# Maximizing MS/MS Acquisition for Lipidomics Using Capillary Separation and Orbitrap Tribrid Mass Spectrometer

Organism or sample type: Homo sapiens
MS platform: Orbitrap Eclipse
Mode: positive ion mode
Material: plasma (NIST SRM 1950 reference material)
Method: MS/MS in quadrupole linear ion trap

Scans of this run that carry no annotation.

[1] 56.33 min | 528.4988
<pre>
(81.1020 26)
(85.0790 32)
(86.0200 69)
(102.0270 270)
(103.0250 79)
(104.1261 881)
(183.9651 999)
(202.1051 32)
(284.3210 34)
(293.3290 25)
(325.8650 27)
(403.9440 30)
(452.1410 35)
(511.3270 141)
</pre>

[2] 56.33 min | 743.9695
<pre>
(400.0540 118)
(412.7641 442)
(426.7401 153)
(427.9420 125)
(454.9160 317)
(468.8010 130)
(469.8110 336)
(496.7850 348)
(511.8410 569)
(525.8140 124)
(538.9191 874)
(578.9691 117)
(620.9810 999)
(743.9741 446)
</pre>

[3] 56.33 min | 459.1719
<pre>
(148.9870 610)
(150.0900 358)
(159.0080 331)
(167.0600 779)
(221.1170 456)
(221.9771 661)
(225.1120 999)
(226.0730 932)
(238.7450 353)
(239.1750 358)
(240.0180 746)
(298.9200 406)
(300.1350 926)
(383.3510 349)
</pre>

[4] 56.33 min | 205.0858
<pre>
(54.9401 325)
(115.0590 490)
(122.0871 483)
(123.0130 200)
(132.0260 339)
(132.9750 598)
(135.0740 192)
(149.0691 546)
(150.0670 477)
(159.9950 544)
(163.9240 376)
(177.9091 999)
(188.1010 539)
(190.9310 227)
</pre>

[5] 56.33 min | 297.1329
<pre>
(56.9881 196)
(68.9380 70)
(71.0831 111)
(73.0061 142)
(74.9951 71)
(82.9990 61)
(91.0281 231)
(92.9770 92)
(97.0311 94)
(225.0200 286)
(226.0320 199)
(227.0730 999)
(229.0350 77)
(283.0150 94)
</pre>

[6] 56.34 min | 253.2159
<pre>
(56.9170 680)
(69.0421 246)
(71.0060 176)
(81.0810 257)
(97.0680 323)
(98.9830 999)
(107.0581 202)
(109.0711 273)
(123.1210 375)
(141.0110 595)
(179.1700 411)
(197.0790 792)
(211.0830 199)
(224.8920 218)
</pre>

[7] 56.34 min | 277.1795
<pre>
(56.9040 937)
(59.9060 395)
(90.9220 418)
(100.8591 288)
(149.0551 290)
(157.0710 427)
(190.0561 264)
(204.0261 425)
(218.0850 429)
(221.0870 284)
(222.2181 562)
(232.0580 272)
(236.0780 999)
(260.1980 283)
</pre>

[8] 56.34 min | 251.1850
<pre>
(56.9800 423)
(58.9711 999)
(59.9491 211)
(81.0820 115)
(96.0150 149)
(101.0550 217)
(148.9091 154)
(149.9120 300)
(196.1521 535)
(206.0680 155)
(220.0391 120)
(224.0000 226)
(234.2121 639)
(235.0691 866)
</pre>

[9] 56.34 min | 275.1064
<pre>
(57.0131 380)
(95.0560 141)
(97.0150 205)
(104.9520 999)
(107.0940 170)
(109.1320 118)
(121.0030 150)
(147.1900 111)
(149.1141 259)
(162.9830 130)
(177.0690 125)
(197.0850 492)
(232.9570 124)
(257.2630 156)
</pre>

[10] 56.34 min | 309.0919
<pre>
(57.0280 165)
(58.9310 999)
(81.0211 25)
(85.0770 38)
(95.0970 29)
(97.0800 24)
(113.0021 32)
(117.0561 56)
(121.0060 26)
(123.0260 312)
(135.0301 31)
(193.0790 35)
(213.0730 61)
(309.0890 289)
</pre>

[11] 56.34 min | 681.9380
<pre>
(313.0601 306)
(375.8210 255)
(388.0660 290)
(404.0271 252)
(473.8051 597)
(507.9321 508)
(513.8690 249)
(515.8121 999)
(516.2590 302)
(529.9850 408)
(550.0040 608)
(557.9420 463)
(597.7060 347)
(617.8751 773)
</pre>

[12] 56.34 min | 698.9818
<pre>
(149.1300 142)
(221.9900 196)
(225.0380 311)
(226.8411 130)
(231.0310 120)
(238.9380 135)
(240.1131 144)
(241.0870 151)
(296.0860 138)
(297.0360 101)
(300.9490 138)
(534.9481 113)
(549.0060 119)
(637.1240 999)
</pre>

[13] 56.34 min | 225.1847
<pre>
(57.0020 117)
(68.9591 98)
(78.9941 198)
(81.0591 689)
(95.0670 99)
(99.0380 50)
(105.0490 999)
(109.1140 79)
(147.0520 156)
(165.0260 96)
(183.0681 43)
(197.1570 68)
(207.0191 51)
(209.0580 99)
</pre>

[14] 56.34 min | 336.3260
<pre>
(56.9130 647)
(81.0300 658)
(85.0570 926)
(89.0300 639)
(102.1140 439)
(109.1120 690)
(114.0461 414)
(123.0911 999)
(149.0810 497)
(151.0911 683)
(171.1431 630)
(178.9210 505)
(184.1570 363)
(301.1440 515)
</pre>

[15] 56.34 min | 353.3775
<pre>
(57.0240 999)
(58.9881 285)
(69.0020 317)
(71.0051 449)
(82.9870 281)
(84.9561 208)
(96.9700 227)
(99.0240 475)
(100.0200 363)
(111.1121 377)
(192.9681 270)
(233.1000 393)
(293.2110 216)
(335.2021 275)
</pre>

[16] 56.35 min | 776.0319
<pre>
(123.0560 292)
(387.9540 251)
(402.6960 311)
(429.8251 312)
(512.9800 545)
(513.9640 999)
(517.5651 346)
(535.6020 324)
(555.9710 436)
(576.6850 257)
(581.9330 368)
(594.9870 358)
(609.3000 280)
(718.9670 622)
</pre>

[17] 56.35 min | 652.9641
<pre>
(386.9540 96)
(428.9051 230)
(442.7090 92)
(470.7940 335)
(471.1650 98)
(485.3520 106)
(485.8511 158)
(503.7860 148)
(504.2230 86)
(513.0520 616)
(527.8480 320)
(530.9631 600)
(554.9711 999)
(587.0430 228)
</pre>

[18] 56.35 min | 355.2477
<pre>
(56.9110 123)
(73.0070 783)
(90.9940 655)
(146.9341 35)
(149.0410 41)
(151.0630 35)
(165.0920 48)
(221.1010 37)
(231.1590 32)
(249.2050 139)
(267.1560 125)
(268.9901 160)
(285.0521 999)
(338.9730 33)
</pre>

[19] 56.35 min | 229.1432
<pre>
(54.9781 94)
(56.9061 112)
(69.0281 178)
(71.0871 50)
(83.0630 84)
(88.0090 91)
(95.0350 64)
(100.0800 999)
(107.9601 57)
(109.0510 68)
(113.9840 120)
(115.0400 94)
(150.9770 95)
(183.0710 56)
</pre>

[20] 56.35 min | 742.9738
<pre>
(184.0691 465)
(411.9370 320)
(427.1181 179)
(441.0041 195)
(453.7431 279)
(495.7700 393)
(496.1260 217)
(510.8270 598)
(511.3181 168)
(537.8680 999)
(542.8931 203)
(546.6201 165)
(619.9910 960)
(620.5750 192)
</pre>

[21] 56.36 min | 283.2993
<pre>
(54.9341 102)
(56.9230 40)
(69.0341 25)
(88.1001 333)
(142.0721 999)
(210.9530 24)
</pre>

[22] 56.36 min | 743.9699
<pre>
(184.1110 889)
(385.7770 262)
(412.8000 209)
(413.6800 202)
(470.5451 191)
(497.8900 233)
(511.8690 363)
(512.8530 999)
(527.0660 189)
(534.6570 227)
(539.8940 943)
(620.9390 214)
(621.4661 250)
(621.9191 598)
</pre>

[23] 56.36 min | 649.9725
<pre>
(396.7780 213)
(397.3830 206)
(399.9250 257)
(423.6690 453)
(441.9141 270)
(465.9501 541)
(480.9680 246)
(483.8230 239)
(507.9240 659)
(523.0410 339)
(549.6840 422)
(550.0231 999)
(554.9030 266)
(581.8641 405)
</pre>

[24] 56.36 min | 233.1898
<pre>
(56.9051 999)
(58.9711 275)
(94.9730 221)
(105.0831 234)
(107.0450 296)
(119.0671 315)
(121.0691 378)
(134.9760 325)
(144.9710 250)
(159.0180 350)
(177.0730 268)
(177.9450 342)
(191.0930 627)
(215.0140 267)
</pre>

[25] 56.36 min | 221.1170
<pre>
(56.8990 37)
(73.0250 420)
(73.9440 179)
(86.9710 52)
(90.9721 999)
(92.0441 658)
(93.0671 50)
(94.9881 53)
(105.9940 43)
(138.0360 47)
(162.1311 62)
(166.0520 40)
(176.1870 36)
(179.9760 111)
</pre>

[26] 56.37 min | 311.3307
<pre>
(56.9761 98)
(69.0270 28)
(70.9191 36)
(72.9820 188)
(83.1020 28)
(91.0701 196)
(97.0610 33)
(101.1001 25)
(111.0630 24)
(221.1140 782)
(224.9960 373)
(226.9960 73)
(238.9940 999)
(293.0830 24)
</pre>

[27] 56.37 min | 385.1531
<pre>
(56.9600 91)
(71.0330 236)
(73.0020 223)
(101.1080 235)
(111.0180 548)
(129.0970 999)
(147.0280 365)
(224.1440 83)
(226.1830 177)
(226.9211 204)
(228.0600 176)
(285.0250 292)
(355.0750 319)
(359.4041 99)
</pre>

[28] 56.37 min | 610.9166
<pre>
(72.9211 139)
(221.0720 121)
(239.0960 137)
(285.0321 147)
(285.9881 229)
(299.1780 202)
(299.9790 151)
(354.8910 426)
(355.2251 230)
(356.0691 999)
(416.0920 115)
(427.1300 109)
(468.9530 139)
(510.9320 168)
</pre>

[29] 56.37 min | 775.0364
<pre>
(315.3450 416)
(399.7230 299)
(425.8030 551)
(440.7300 294)
(467.8200 587)
(482.8250 352)
(509.9340 999)
(513.9520 354)
(514.6680 354)
(541.8270 433)
(577.9791 443)
(591.0330 492)
(604.9901 437)
(715.0681 482)
</pre>

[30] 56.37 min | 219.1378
<pre>
(54.9450 99)
(58.9560 37)
(83.0810 67)
(84.0210 101)
(99.9950 999)
(100.9461 96)
(111.0500 193)
(112.0790 204)
(128.9960 38)
(154.9541 72)
(155.9450 270)
(159.0200 54)
(172.9581 40)
(174.0840 111)
</pre>

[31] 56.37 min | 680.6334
<pre>
(121.0970 44)
(312.2090 185)
(430.6521 37)
(495.2810 131)
(514.9150 78)
(517.7950 48)
(530.5280 45)
(530.8630 46)
(551.4370 276)
(557.2231 46)
(560.0161 36)
(607.4380 173)
(663.5210 86)
(680.6431 999)
</pre>

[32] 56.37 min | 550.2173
<pre>
(221.0871 77)
(222.1940 71)
(223.1261 88)
(227.1260 68)
(239.0641 94)
(240.1810 125)
(241.0580 119)
(356.7010 324)
(371.0280 76)
(372.0860 75)
(384.6681 999)
(426.9570 320)
(468.8450 362)
(510.8820 160)
</pre>

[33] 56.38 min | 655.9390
<pre>
(325.7330 124)
(397.8630 124)
(429.8240 86)
(437.6640 117)
(471.8391 353)
(477.8300 126)
(489.9910 97)
(504.8870 698)
(513.9651 390)
(528.8220 339)
(531.8170 999)
(556.0051 266)
(556.4440 98)
(587.9180 260)
</pre>

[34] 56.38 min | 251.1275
<pre>
(56.8980 113)
(58.9530 999)
(68.9930 33)
(95.0770 100)
(99.0400 272)
(107.1040 31)
(120.0100 115)
(121.1441 37)
(148.9870 259)
(153.0230 86)
(163.0650 49)
(195.0080 32)
(209.1060 31)
(233.1040 100)
</pre>

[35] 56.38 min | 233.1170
<pre>
(54.9550 317)
(56.9890 999)
(59.0081 267)
(69.0381 344)
(93.0780 198)
(107.0550 400)
(121.0840 462)
(134.9171 174)
(145.0390 312)
(159.0360 294)
(177.0190 510)
(178.0061 243)
(205.1320 281)
(214.9240 277)
</pre>

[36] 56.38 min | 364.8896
<pre>
(122.9790 105)
(125.0551 106)
(143.1281 121)
(151.1620 124)
(184.1511 115)
(203.8881 105)
(224.1370 102)
(227.9451 90)
(242.0431 104)
(290.7840 119)
(309.1390 369)
(327.2450 116)
(336.8351 999)
(354.8340 130)
</pre>

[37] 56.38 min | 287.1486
<pre>
(54.8981 144)
(57.0130 233)
(62.9901 231)
(69.0480 490)
(81.0610 180)
(99.0870 999)
(109.0400 140)
(111.1380 651)
(116.9481 137)
(124.9980 290)
(160.9551 238)
(213.0780 139)
(227.2140 131)
(269.1591 183)
</pre>

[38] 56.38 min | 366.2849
<pre>
(58.9890 999)
(81.0400 405)
(88.0760 239)
(93.0170 276)
(99.0600 329)
(100.9890 860)
(107.1300 240)
(123.0470 239)
(125.9870 236)
(178.1341 200)
(285.7941 276)
(338.0080 221)
(348.3181 287)
(349.2140 578)
</pre>

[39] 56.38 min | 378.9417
<pre>
(83.0460 183)
(202.0910 475)
(229.1350 170)
(232.0621 605)
(250.0860 664)
(284.2920 184)
(285.2000 181)
(290.7390 211)
(308.9480 795)
(318.7750 301)
(319.2281 182)
(326.9050 202)
(336.9770 999)
(350.6960 158)
</pre>

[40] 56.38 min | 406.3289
<pre>
(57.0190 103)
(81.0320 106)
(123.1301 145)
(134.9991 112)
(169.0161 107)
(202.0570 148)
(202.8601 110)
(226.7870 121)
(228.0080 122)
(255.1510 109)
(299.3160 121)
(315.1530 175)
(360.3630 999)
(364.2981 105)
</pre>

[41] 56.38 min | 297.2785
<pre>
(54.9540 229)
(57.0080 170)
(69.0741 85)
(71.0601 100)
(73.0940 263)
(81.0210 117)
(85.1180 82)
(91.0400 247)
(93.0680 90)
(225.0990 344)
(226.0950 179)
(227.0500 999)
(228.9730 101)
(283.0590 121)
</pre>

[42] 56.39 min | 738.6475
<pre>
(86.0980 63)
(184.1090 999)
(185.1040 136)
(227.2340 31)
(375.4120 22)
(376.2640 23)
(426.6650 25)
(472.9671 23)
(492.7320 27)
(535.0410 66)
(616.9680 55)
(617.9350 35)
(671.8090 23)
(721.5620 74)
</pre>

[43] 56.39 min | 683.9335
<pre>
(221.1090 329)
(238.9760 346)
(284.9911 342)
(299.0691 262)
(355.0930 590)
(358.8590 630)
(359.1650 508)
(429.1020 999)
(475.8841 206)
(509.9030 290)
(517.8060 450)
(531.8931 247)
(551.8950 458)
(619.9850 430)
</pre>

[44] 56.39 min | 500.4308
<pre>
(55.9580 27)
(74.0620 999)
(102.0120 100)
(138.9930 23)
(183.9510 35)
(185.0431 24)
(203.0350 156)
(283.3051 29)
(324.1511 31)
(333.0740 26)
(398.3040 29)
(447.4630 21)
</pre>

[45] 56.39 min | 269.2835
<pre>
(54.9540 320)
(57.0020 110)
(71.0930 40)
(81.0171 43)
(83.0760 58)
(95.0080 89)
(97.0380 70)
(99.1100 999)
(109.1470 23)
(125.0220 71)
(149.0370 21)
(153.0781 37)
(209.0910 35)
(213.0920 42)
</pre>

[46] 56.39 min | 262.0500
<pre>
(95.0630 68)
(99.0000 487)
(116.0301 71)
(145.0860 100)
(158.9090 128)
(159.8701 419)
(162.1040 93)
(171.8770 142)
(172.9910 85)
(177.9460 999)
(213.0891 70)
(217.9131 122)
(220.1390 88)
(244.2700 110)
</pre>

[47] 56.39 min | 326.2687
<pre>
(57.0461 281)
(59.0300 909)
(68.8911 111)
(71.0131 311)
(85.1100 118)
(89.0450 140)
(95.0751 149)
(117.0771 293)
(121.1240 236)
(165.0010 143)
(183.1791 313)
(242.0050 999)
(269.0880 197)
(308.1680 105)
</pre>

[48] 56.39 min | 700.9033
<pre>
(149.0591 170)
(221.0900 187)
(223.1460 137)
(239.1110 442)
(240.0690 333)
(295.2580 146)
(296.0351 142)
(313.9441 143)
(369.0250 138)
(371.1810 163)
(400.8641 170)
(492.7870 220)
(534.9521 472)
(636.9770 999)
</pre>

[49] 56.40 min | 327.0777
<pre>
(56.9901 92)
(72.9750 99)
(90.9391 85)
(98.8910 165)
(111.1081 29)
(174.9201 45)
(178.1110 38)
(221.0450 774)
(225.0660 308)
(226.9521 52)
(233.9281 38)
(239.1481 999)
(243.8400 35)
(251.9861 38)
</pre>

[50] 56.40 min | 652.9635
<pre>
(387.4460 222)
(464.1190 176)
(471.8260 395)
(504.8900 610)
(513.7960 263)
(518.9460 122)
(528.9930 277)
(531.5750 214)
(531.9880 999)
(532.3790 196)
(554.0991 153)
(555.6940 578)
(587.9871 209)
(614.2411 124)
</pre>

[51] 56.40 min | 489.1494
<pre>
(73.1041 168)
(91.0661 160)
(105.0251 999)
(119.0091 172)
(123.1260 373)
(149.0561 190)
(177.0770 149)
(342.8310 184)
(377.3090 144)
(400.8631 448)
(411.0500 379)
(418.9440 485)
(419.3791 172)
(471.2740 189)
</pre>

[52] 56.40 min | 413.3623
<pre>
(71.0150 204)
(85.0750 370)
(100.9711 151)
(115.0480 145)
(129.0090 405)
(146.9731 150)
(170.9151 288)
(188.9931 305)
(202.0860 182)
(203.2040 177)
(301.0610 999)
(312.9900 176)
(357.8790 480)
(385.6520 206)
</pre>

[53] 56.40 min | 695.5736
<pre>
(85.0900 369)
(201.8561 594)
(327.1360 999)
(328.1960 648)
(409.2301 371)
(485.2680 467)
(485.9060 743)
(499.7761 525)
(512.8650 415)
(528.0020 476)
(554.8620 562)
(586.8730 368)
(632.9060 651)
(636.9570 397)
</pre>

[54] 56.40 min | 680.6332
<pre>
(312.3190 388)
(313.1630 392)
(419.4651 323)
(423.7691 380)
(473.7850 520)
(507.8870 354)
(515.8051 478)
(516.1371 450)
(551.2180 345)
(552.2510 582)
(585.4540 379)
(617.9290 999)
(659.6360 327)
(663.5580 378)
</pre>

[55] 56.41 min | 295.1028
<pre>
(57.0040 240)
(73.0480 560)
(74.9950 207)
(81.0271 212)
(88.0070 212)
(99.0670 568)
(157.0750 265)
(216.9630 193)
(226.0660 672)
(226.9570 999)
(228.1270 739)
(229.0280 334)
(230.0920 182)
(284.0750 415)
</pre>

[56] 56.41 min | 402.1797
<pre>
(99.0061 999)
(99.9990 316)
(167.0350 111)
(221.1161 200)
(222.1250 308)
(225.0010 501)
(226.0611 524)
(239.0161 284)
(240.0650 233)
(295.1860 108)
(296.0800 457)
(299.9920 259)
(313.2690 118)
(314.0880 198)
</pre>

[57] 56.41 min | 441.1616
<pre>
(98.9670 999)
(102.1360 21)
(171.0250 24)
(315.1581 119)
(352.1350 294)
(370.4580 21)
(370.8100 26)
(381.1970 30)
</pre>

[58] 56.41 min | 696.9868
<pre>
(149.0141 262)
(166.9720 306)
(221.0920 670)
(224.9570 663)
(226.9930 98)
(239.0500 999)
(281.0011 80)
(295.1280 708)
(299.0250 679)
(358.9231 87)
(369.1300 519)
(531.8071 160)
(556.0420 160)
(634.0220 343)
</pre>

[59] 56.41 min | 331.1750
<pre>
(54.9580 64)
(56.9280 57)
(80.9330 60)
(84.0280 65)
(91.0441 122)
(92.0960 75)
(95.0100 65)
(98.9980 999)
(117.1070 62)
(175.0091 58)
(176.8741 79)
(228.9390 73)
(270.9550 123)
(313.1080 78)
</pre>

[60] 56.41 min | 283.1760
<pre>
(54.8941 105)
(57.0101 30)
(88.1111 362)
(142.0600 999)
(211.0660 30)
(223.0961 26)
</pre>

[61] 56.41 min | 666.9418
<pre>
(94.9700 96)
(369.4091 999)
(416.5000 157)
(430.8851 84)
(431.6981 90)
(458.7730 250)
(472.3640 88)
(474.1670 160)
(500.7371 124)
(515.0851 84)
(515.7610 216)
(542.8580 230)
(624.7451 245)
(625.2001 216)
</pre>

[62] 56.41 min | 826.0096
<pre>
(184.0720 999)
(313.0720 308)
(465.7461 243)
(498.9200 237)
(545.3510 262)
(552.3361 461)
(552.7541 568)
(572.0891 287)
(600.0070 321)
(620.9200 322)
(641.7070 255)
(648.6230 248)
(685.0410 624)
(685.3620 255)
</pre>

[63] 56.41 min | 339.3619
<pre>
(56.9680 999)
(68.9950 650)
(71.0661 459)
(81.1131 423)
(83.0540 739)
(85.0340 317)
(94.9770 580)
(97.0711 980)
(98.1370 344)
(111.1210 566)
(123.0741 232)
(136.1350 340)
(304.2820 491)
(322.4001 466)
</pre>

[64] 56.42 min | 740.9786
<pre>
(184.1530 999)
(185.0480 181)
(284.8630 263)
(294.8990 216)
(349.0951 189)
(409.8280 206)
(508.7620 247)
(522.8011 303)
(525.0450 460)
(525.8160 196)
(535.5440 190)
(535.9020 730)
(558.1490 338)
(723.2340 321)
</pre>

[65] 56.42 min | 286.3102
<pre>
(56.9641 999)
(68.9981 200)
(71.0350 312)
(83.0700 165)
(99.1150 129)
(125.1060 172)
(147.0571 116)
(149.1590 151)
(170.0301 142)
(184.0490 131)
(205.1270 173)
(243.8991 180)
(251.2750 134)
(269.9930 154)
</pre>

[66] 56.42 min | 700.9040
<pre>
(148.9910 520)
(166.9751 374)
(221.1291 493)
(225.0290 853)
(226.1160 280)
(238.8280 291)
(239.1891 559)
(240.0791 276)
(295.1610 390)
(299.0701 794)
(371.0170 375)
(483.9750 270)
(533.9360 260)
(636.1050 999)
</pre>

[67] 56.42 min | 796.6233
<pre>
(86.0760 31)
(184.0150 999)
(185.0610 117)
(568.0610 21)
(614.4280 33)
(673.7090 40)
(675.8430 25)
(738.5930 21)
</pre>

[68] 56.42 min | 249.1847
<pre>
(56.9660 907)
(58.9730 349)
(80.9720 521)
(101.0151 772)
(104.9470 212)
(119.0271 217)
(161.9600 415)
(176.0121 364)
(189.9591 453)
(193.1040 386)
(193.8570 673)
(194.2061 359)
(204.0370 689)
(232.1191 999)
</pre>

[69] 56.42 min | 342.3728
<pre>
(56.9930 999)
(70.9641 623)
(72.9010 370)
(74.0530 100)
(81.0061 121)
(85.1030 270)
(91.0710 290)
(94.9991 92)
(99.1160 501)
(99.9610 104)
(114.1210 101)
(162.9481 107)
(325.2760 158)
(325.8441 92)
</pre>

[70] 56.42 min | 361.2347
<pre>
(80.8780 223)
(101.0660 237)
(109.1460 280)
(123.0680 206)
(129.0200 999)
(139.0701 296)
(163.0450 459)
(164.1470 190)
(185.1471 773)
(286.9820 191)
(301.0091 610)
(308.9650 437)
(309.2860 198)
(342.9831 215)
</pre>

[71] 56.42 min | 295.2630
<pre>
(56.9440 34)
(73.0080 139)
(91.0201 291)
(224.9890 999)
(227.0231 181)
</pre>

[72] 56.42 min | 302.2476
<pre>
(54.9241 82)
(56.9590 39)
(71.0680 39)
(93.0460 39)
(99.0530 999)
(105.0160 33)
(107.0681 27)
(109.0851 37)
(123.1280 49)
(141.0161 70)
(162.9120 42)
(201.9650 27)
(213.1320 155)
(225.0850 40)
</pre>

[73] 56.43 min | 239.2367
<pre>
(57.0160 179)
(59.0270 91)
(69.0030 99)
(73.0011 430)
(89.0010 166)
(90.9840 535)
(95.0720 91)
(105.0580 236)
(109.0010 100)
(155.0201 86)
(163.0320 76)
(167.0051 78)
(179.0550 86)
(221.0441 999)
</pre>

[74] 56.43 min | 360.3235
<pre>
(56.9250 250)
(70.9901 238)
(80.9730 506)
(85.0160 239)
(123.1440 455)
(128.9450 999)
(162.9800 273)
(177.0380 241)
(185.0440 500)
(202.0290 300)
(301.1851 560)
(303.2040 281)
(319.1901 447)
(343.1910 569)
</pre>

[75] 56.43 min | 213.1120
<pre>
(54.9370 411)
(56.9491 434)
(68.9100 925)
(80.9800 148)
(97.0420 231)
(99.0340 457)
(111.1050 261)
(121.1211 170)
(126.0430 225)
(141.1161 406)
(142.8851 141)
(157.1240 234)
(171.1820 203)
(213.1091 999)
</pre>

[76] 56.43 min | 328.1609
<pre>
(56.8940 57)
(70.9100 37)
(72.9750 80)
(91.0390 47)
(98.9530 125)
(153.9070 30)
(174.9571 31)
(221.0341 710)
(225.0200 384)
(227.0770 60)
(230.0000 40)
(233.0090 68)
(239.1021 999)
(243.9550 46)
</pre>

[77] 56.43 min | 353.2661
<pre>
(54.9440 359)
(57.0340 639)
(69.0960 204)
(71.0700 317)
(83.0210 362)
(97.0430 246)
(99.0590 999)
(100.0400 230)
(111.0750 329)
(123.0740 252)
(176.8521 253)
(182.1760 176)
(215.1401 213)
(293.1431 213)
</pre>

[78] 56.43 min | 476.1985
<pre>
(102.0850 504)
(149.0500 535)
(202.1010 999)
(226.0290 501)
(227.0030 511)
(239.0710 428)
(241.0690 430)
(284.2230 583)
(284.8350 575)
(299.9800 612)
(302.1570 580)
(334.7410 642)
(372.0300 427)
(412.4221 693)
</pre>

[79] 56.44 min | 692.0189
<pre>
(382.7540 116)
(397.7360 215)
(423.8720 172)
(424.1810 194)
(465.8911 346)
(466.7710 119)
(508.1010 400)
(521.9090 187)
(522.7540 154)
(523.0990 125)
(550.0440 999)
(554.9920 258)
(581.8931 270)
(632.0311 258)
</pre>

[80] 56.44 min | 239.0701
<pre>
(56.9380 206)
(72.9881 354)
(89.0300 219)
(91.0561 569)
(95.0260 90)
(97.0850 78)
(104.9930 246)
(109.0531 129)
(123.1510 104)
(132.9601 104)
(183.0131 79)
(197.1421 73)
(211.1700 93)
(221.0721 999)
</pre>

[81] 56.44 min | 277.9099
<pre>
(56.9980 533)
(59.9190 414)
(90.8781 999)
(108.1160 216)
(122.9130 274)
(131.9570 203)
(160.1310 209)
(171.1690 229)
(177.1460 179)
(177.9710 304)
(221.1480 188)
(222.1001 430)
(236.0981 643)
(260.1701 363)
</pre>

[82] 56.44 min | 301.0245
<pre>
(57.9511 286)
(99.0670 358)
(109.0851 226)
(133.0731 310)
(173.0841 303)
(175.1561 228)
(199.0870 270)
(211.2420 244)
(212.9961 280)
(215.0240 422)
(218.7990 999)
(241.0980 241)
(254.9850 703)
(283.0880 834)
</pre>

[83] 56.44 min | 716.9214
<pre>
(357.8720 391)
(384.7470 395)
(385.6820 420)
(426.7640 495)
(427.7910 774)
(428.1890 430)
(469.7890 607)
(484.7820 367)
(511.8230 665)
(515.9341 480)
(543.8301 330)
(564.8480 296)
(580.0130 999)
(592.9050 368)
</pre>

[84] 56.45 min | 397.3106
<pre>
(57.0690 239)
(81.0320 160)
(83.9760 290)
(90.8940 168)
(94.9400 156)
(97.1090 170)
(101.9870 147)
(109.0850 230)
(123.0060 145)
(177.0071 146)
(197.0930 154)
(227.0160 161)
(284.8230 190)
(329.2790 999)
</pre>

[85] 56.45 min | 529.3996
<pre>
(103.0720 35)
(104.0721 643)
(183.9641 999)
(473.2361 22)
(511.4140 195)
</pre>

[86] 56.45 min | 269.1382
<pre>
(55.9250 139)
(56.9670 587)
(83.0860 115)
(95.0410 153)
(99.0400 999)
(100.1020 850)
(107.0511 125)
(134.0600 197)
(158.2030 422)
(196.1051 114)
(210.0150 120)
(210.9351 118)
(228.1250 226)
(253.0890 126)
</pre>

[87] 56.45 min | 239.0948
<pre>
(44.9550 101)
(56.9010 285)
(72.9940 281)
(74.0950 108)
(90.9010 182)
(92.0690 117)
(94.9950 112)
(97.0101 213)
(109.1150 153)
(123.1020 103)
(126.9950 105)
(133.0860 107)
(212.2301 178)
(222.0990 999)
</pre>

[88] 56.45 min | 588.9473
<pre>
(356.6980 999)
(357.1160 512)
(370.6910 172)
(371.7420 626)
(372.7231 178)
(389.0190 143)
(396.6631 145)
(398.7380 680)
(399.1760 176)
(413.7710 354)
(429.6810 151)
(440.9920 585)
(455.7540 675)
(483.0840 181)
</pre>

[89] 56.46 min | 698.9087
<pre>
(221.1220 418)
(222.0571 327)
(224.9901 605)
(225.9780 329)
(238.9490 797)
(240.0341 319)
(295.2310 442)
(296.2020 272)
(299.0330 342)
(300.1110 210)
(370.0820 220)
(532.8350 344)
(533.2230 280)
(635.0750 999)
</pre>

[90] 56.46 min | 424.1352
<pre>
(85.0261 61)
(99.0301 999)
(133.1340 76)
(202.1051 61)
(285.2261 114)
(290.8540 61)
(309.7980 46)
(328.1820 49)
(351.9200 84)
(352.3270 60)
(353.8321 137)
(354.2020 46)
(356.6821 52)
(381.8630 164)
</pre>

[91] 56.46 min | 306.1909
<pre>
(56.9390 128)
(70.9040 64)
(73.0531 191)
(85.1080 71)
(88.1080 151)
(99.0630 999)
(107.0591 69)
(112.0081 90)
(113.0270 97)
(135.0410 43)
(245.9350 53)
(260.0921 53)
(264.2190 87)
(288.0340 49)
</pre>
